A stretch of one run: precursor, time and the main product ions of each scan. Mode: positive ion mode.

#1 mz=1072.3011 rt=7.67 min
281.051	7
341.018	7
355.070	29
371.101	29
429.088	20
445.119	21
503.107	10
519.136	5
1037.267	20
1072.303	100

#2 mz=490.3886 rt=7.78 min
57.072	6
83.087	15
100.113	100
149.029	5
179.111	5
201.107	3
371.240	17
454.218	6
488.819	9
490.385	94

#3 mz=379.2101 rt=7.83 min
149.024	41
214.955	100
232.965	19
256.967	17
257.966	13
258.960	17
274.977	10
275.011	21
316.968	15
319.149	11

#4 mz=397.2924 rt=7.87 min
149.024	15
150.024	11
155.031	22
173.040	40
216.949	22
256.970	23
262.148	20
285.160	23
380.212	39
397.291	100

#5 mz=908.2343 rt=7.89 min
223.061	3
281.049	3
297.080	3
341.015	7
355.069	19
371.100	26
429.090	11
445.118	20
519.141	4
908.234	100

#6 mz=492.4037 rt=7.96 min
60.082	3
102.129	100
251.046	3
307.106	6
363.169	12
419.223	5
475.290	14
492.401	32

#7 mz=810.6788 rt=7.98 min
184.073	32
264.265	13
612.600	10
627.529	23
630.616	60
669.605	8
751.578	15
792.666	100
792.709	13
810.667	42

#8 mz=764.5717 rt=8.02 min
102.129	11
414.988	1
575.503	3
579.528	14
579.565	1
764.568	100

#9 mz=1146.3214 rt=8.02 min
281.050	4
341.017	4
355.069	19
371.100	20
429.088	17
445.119	15
503.105	6
519.137	3
1111.284	17
1146.319	100

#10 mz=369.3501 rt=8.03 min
59.066	3
147.113	2
147.120	7
164.950	14
189.165	10
192.958	8
251.010	9
266.980	85
327.073	3
369.352	100

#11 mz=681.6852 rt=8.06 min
88.111	3
439.207	3
495.268	8
496.266	17
551.314	5
552.330	20
608.389	30
663.449	4
664.454	100

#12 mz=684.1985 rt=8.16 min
207.033	2
221.083	4
267.001	2
281.049	3
341.017	16
355.069	13
359.026	4
400.984	2
429.087	26
684.200	100

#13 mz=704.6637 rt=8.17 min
59.063	13
184.071	2
704.658	100

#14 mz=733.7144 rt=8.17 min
88.115	92
184.081	17
313.271	17
628.589	8
646.608	100
673.200	33
673.284	33

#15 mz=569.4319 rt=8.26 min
449.091	3
569.429	100

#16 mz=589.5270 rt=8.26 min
59.064	45
589.527	100

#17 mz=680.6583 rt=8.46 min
59.063	4
439.201	4
495.265	19
551.326	23
607.390	31
662.647	4
663.452	100
680.660	36

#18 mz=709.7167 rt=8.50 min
88.113	32
252.271	1
264.267	7
282.277	1
586.575	1
602.648	1
604.597	19
622.606	8
692.443	1
709.714	100

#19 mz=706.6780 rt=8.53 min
59.063	11
282.280	4
630.610	1
644.573	1
647.545	5
671.480	2
704.417	4
706.677	100

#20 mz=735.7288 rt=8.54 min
88.113	31
184.071	7
264.262	4
264.275	6
339.294	1
610.268	2
630.617	39
648.628	5
700.389	1
735.731	100

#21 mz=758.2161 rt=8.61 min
207.032	1
221.083	4
281.050	14
299.062	4
341.018	7
355.069	5
415.035	5
429.089	9
503.106	13
758.218	100

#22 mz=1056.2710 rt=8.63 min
281.050	3
297.081	1
341.016	4
355.069	14
371.100	18
429.087	8
445.118	13
503.105	2
519.138	3
1056.270	100

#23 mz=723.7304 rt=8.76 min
59.063	1
88.113	26
264.268	3
282.278	1
618.608	15
636.620	8
663.455	3
706.503	8
723.729	100

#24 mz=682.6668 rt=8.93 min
292.295	2
310.311	3
328.323	4
354.372	2
383.312	3
409.329	2
646.642	7
664.654	48
665.458	11
682.669	100

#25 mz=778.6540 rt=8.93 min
221.047	9
237.042	11
239.054	4
473.328	16
491.337	15
672.620	5
725.588	9
743.620	100
761.625	23
778.655	80

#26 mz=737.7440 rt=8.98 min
88.113	28
264.268	3
449.293	1
450.294	1
614.618	1
632.631	19
650.640	7
702.571	6
720.584	5
737.746	100

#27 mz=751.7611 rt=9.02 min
88.113	90
89.118	13
102.129	26
632.626	12
634.644	10
691.504	10
710.371	30
716.581	10
734.607	10
751.761	100

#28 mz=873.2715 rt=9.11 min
59.062	8
184.079	7
268.985	5
575.503	5
620.805	11
769.102	6
873.263	100

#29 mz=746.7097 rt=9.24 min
102.129	24
184.073	9
746.709	100

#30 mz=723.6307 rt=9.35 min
59.062	4
177.120	4
330.081	5
495.264	5
621.315	7
626.525	18
663.454	13
663.470	17
706.493	40
723.640	100

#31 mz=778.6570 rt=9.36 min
221.046	10
237.041	6
473.328	14
489.324	5
491.338	16
731.579	5
743.617	100
760.642	4
761.624	24
778.651	71

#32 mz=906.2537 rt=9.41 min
221.083	3
281.050	3
295.101	1
341.015	4
355.068	12
415.033	1
429.086	18
503.103	2
889.228	2
906.254	100

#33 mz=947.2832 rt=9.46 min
59.062	8
59.068	1
229.291	4
607.901	4
647.509	9
720.942	7
887.154	3
947.290	100

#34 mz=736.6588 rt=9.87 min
88.113	18
179.001	20
194.992	8
431.273	11
449.291	34
683.568	6
701.572	100
719.547	6
719.588	70
719.641	13

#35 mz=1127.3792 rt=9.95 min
88.112	23
89.115	2
465.297	4
1127.369	100

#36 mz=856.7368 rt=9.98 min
559.464	19
561.480	8
597.486	11
599.502	23
601.498	3
761.497	4
791.544	3
838.811	4
839.697	7
856.730	100

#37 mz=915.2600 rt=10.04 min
88.113	45
281.054	20
355.068	77
371.099	47
429.085	30
445.121	23
573.487	19
599.509	17
603.532	32
915.266	100

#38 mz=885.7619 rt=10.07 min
59.062	2
337.283	1
413.261	1
597.487	2
597.534	1
599.494	7
605.509	4
605.536	2
875.710	12
885.749	100

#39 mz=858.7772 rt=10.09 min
263.237	3
559.470	8
561.484	100
563.501	5
573.478	3
585.480	3
587.503	3
599.499	62
841.720	27
855.965	3

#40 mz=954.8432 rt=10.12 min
281.050	49
355.069	100
356.071	59
357.068	64
371.097	87
372.102	58
373.099	56
429.088	59
431.085	42
445.116	41

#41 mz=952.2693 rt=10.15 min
267.004	12
281.049	17
297.080	13
355.066	78
371.098	43
429.087	41
445.107	10
503.113	10
519.138	18
952.268	100

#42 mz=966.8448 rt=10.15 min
88.113	16
949.724	2
966.834	100

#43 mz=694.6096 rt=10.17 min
153.092	8
205.119	4
219.136	4
287.198	5
417.340	7
457.363	9
485.404	7
579.533	79
677.587	34
694.610	100

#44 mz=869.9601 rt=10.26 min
580.530	14
782.573	43
851.707	100

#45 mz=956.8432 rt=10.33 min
102.128	4
291.233	9
575.497	4
631.511	2
631.531	6
655.491	6
939.667	3
939.757	100
956.851	21

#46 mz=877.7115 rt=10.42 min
576.503	47
577.508	99
578.513	100
579.521	89
580.524	53
602.519	50
603.522	92
604.527	77
860.762	21
877.723	40

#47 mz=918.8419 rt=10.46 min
59.064	1
88.114	13
918.837	100

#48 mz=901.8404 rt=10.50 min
599.501	20
600.504	42
601.517	43
602.519	85
603.532	51
604.536	100
606.549	4
628.535	5
866.765	4
884.773	43

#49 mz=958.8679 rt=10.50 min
102.128	17
599.505	6
600.494	4
602.508	15
603.516	5
603.536	5
604.536	22
941.746	9
941.783	4
958.870	100

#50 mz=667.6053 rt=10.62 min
148.117	4
161.132	4
162.134	3
244.214	5
260.248	5
369.349	44
370.353	85
371.356	100
372.361	46
667.604	87

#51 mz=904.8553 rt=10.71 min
575.501	42
601.515	17
602.517	63
603.525	90
604.535	79
605.540	100
606.551	49
607.559	80
631.562	31
887.787	22

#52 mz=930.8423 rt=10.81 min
369.337	5
601.517	18
629.549	10
631.556	15
633.568	12
633.598	5
895.642	8
913.670	4
913.814	12
930.836	100

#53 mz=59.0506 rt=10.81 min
58.887	5
59.052	35
59.064	100
59.072	29

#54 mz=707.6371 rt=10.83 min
59.063	47
149.129	11
184.078	9
409.379	69
410.381	48
647.270	23
707.633	100

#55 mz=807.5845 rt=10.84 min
319.191	14
337.202	3
369.348	22
379.213	8
747.554	100
748.557	4

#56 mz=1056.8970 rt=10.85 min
113.131	2
149.022	7
167.034	3
261.149	3
279.155	4
369.355	4
391.283	100
408.328	3
666.615	5
1029.233	2

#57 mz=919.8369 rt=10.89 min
604.546	5
618.559	6
620.573	6
789.618	8
859.511	7
859.579	8
859.645	5
901.904	7
902.822	5
919.829	100

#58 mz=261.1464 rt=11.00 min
98.976	100
99.978	41
140.002	25
140.970	12
158.994	13
159.032	33
159.998	24
160.036	9
178.014	10
201.035	15

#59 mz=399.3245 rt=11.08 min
145.064	5
173.096	22
180.977	10
256.965	24
299.157	7
338.964	38
338.977	5
356.977	7
381.320	33
399.326	100

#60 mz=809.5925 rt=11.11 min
321.207	9
339.221	7
369.351	45
381.226	13
626.506	6
749.517	3
749.575	100
767.585	7
809.599	31

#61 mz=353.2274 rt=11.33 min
88.114	2
232.919	2
250.930	2
274.880	2
292.935	2
292.984	2
293.039	2
293.105	2
308.991	2
353.229	100

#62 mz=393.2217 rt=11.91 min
71.087	6
149.023	100
150.025	81
151.029	50
167.033	12
168.037	12
169.037	9
272.936	10
281.165	8
290.943	6

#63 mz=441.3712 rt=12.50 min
59.064	9
88.113	52
214.952	8
276.951	27
298.947	12
320.955	10
357.013	17
380.940	11
383.316	28
441.367	100

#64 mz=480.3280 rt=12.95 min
88.113	100
89.116	32
90.119	3
102.129	5
223.063	6
281.050	3
297.071	3
355.069	3
463.380	5
480.326	16

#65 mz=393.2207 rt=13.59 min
71.087	5
149.023	100
150.026	84
151.028	53
167.034	11
168.037	10
169.037	9
272.937	7
280.159	5
281.164	6

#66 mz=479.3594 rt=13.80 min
88.113	100
89.116	22

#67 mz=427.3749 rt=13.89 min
88.114	10
102.129	35
104.990	8
139.109	8
185.119	54
262.980	76
315.252	11
344.985	100
357.049	8
427.372	88

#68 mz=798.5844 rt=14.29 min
113.132	2
149.023	22
167.033	8
261.150	4
279.158	10
391.283	100
408.307	4
798.586	13

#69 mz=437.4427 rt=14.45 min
59.063	10
88.113	100
149.023	13
256.964	93
274.975	32
316.980	9
350.338	17
377.239	17
420.313	9
437.444	46

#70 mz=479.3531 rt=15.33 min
88.113	100
89.116	22

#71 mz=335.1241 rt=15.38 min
80.948	2
88.112	1
98.974	4
149.023	28
205.915	3
256.961	8
274.915	1
274.970	7
335.125	100

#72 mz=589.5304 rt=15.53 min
59.063	72
88.112	6
413.268	30
470.354	19
529.210	54
589.529	100

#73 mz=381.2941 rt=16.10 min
88.113	5
102.129	10
103.132	5
172.942	4
260.956	14
278.973	6
280.094	8
320.946	8
320.985	4
381.298	100

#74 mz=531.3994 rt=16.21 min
71.089	1
105.001	4
123.009	2
149.018	1
273.188	5
291.191	1
339.076	4
345.211	14
449.361	2
531.405	100

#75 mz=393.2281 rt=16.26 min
71.086	4
149.023	100
150.026	88
151.028	59
167.034	10
168.037	14
169.039	10
272.938	4
280.163	5
281.163	7

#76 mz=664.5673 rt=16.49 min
88.112	3
369.344	25
496.270	19
552.329	35
577.418	7
608.389	42
629.527	11
629.542	11
647.533	100
664.573	66

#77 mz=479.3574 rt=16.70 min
88.113	100
89.116	21
377.014	2

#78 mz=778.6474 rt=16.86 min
221.047	10
237.042	9
473.327	15
489.320	5
491.338	21
507.326	4
725.616	4
743.617	100
761.630	19
778.655	74

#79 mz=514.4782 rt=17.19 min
88.113	95
230.954	11
514.478	100

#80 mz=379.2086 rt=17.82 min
149.023	59
154.935	10
164.956	10
172.942	16
214.952	100
232.964	12
256.962	21
258.943	10
318.939	25
379.204	37

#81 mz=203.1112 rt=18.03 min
82.999	55
101.009	100
119.018	34
143.017	43
143.054	88
143.091	15
161.031	8
161.067	34
203.107	10
203.114	26

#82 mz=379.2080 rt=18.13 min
149.024	12
172.944	19
214.954	100
232.966	17
256.962	24
256.999	13
258.963	15
274.972	14
276.960	13
379.205	17

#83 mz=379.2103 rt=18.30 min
149.023	12
172.941	12
196.944	7
214.953	100
232.965	18
256.966	20
256.999	9
258.962	9
274.976	11
276.957	7

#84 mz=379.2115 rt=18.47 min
149.021	11
172.942	17
214.953	100
232.965	21
256.963	27
258.944	13
258.965	12
274.976	11
275.012	14
276.954	10

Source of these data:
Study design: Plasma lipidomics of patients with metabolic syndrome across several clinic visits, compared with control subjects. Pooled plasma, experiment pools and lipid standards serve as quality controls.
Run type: pooled QC
Title: Metabolomics Workbench ST000663 - GNPS - Metabolic Syndrome Plasma Lipidomics
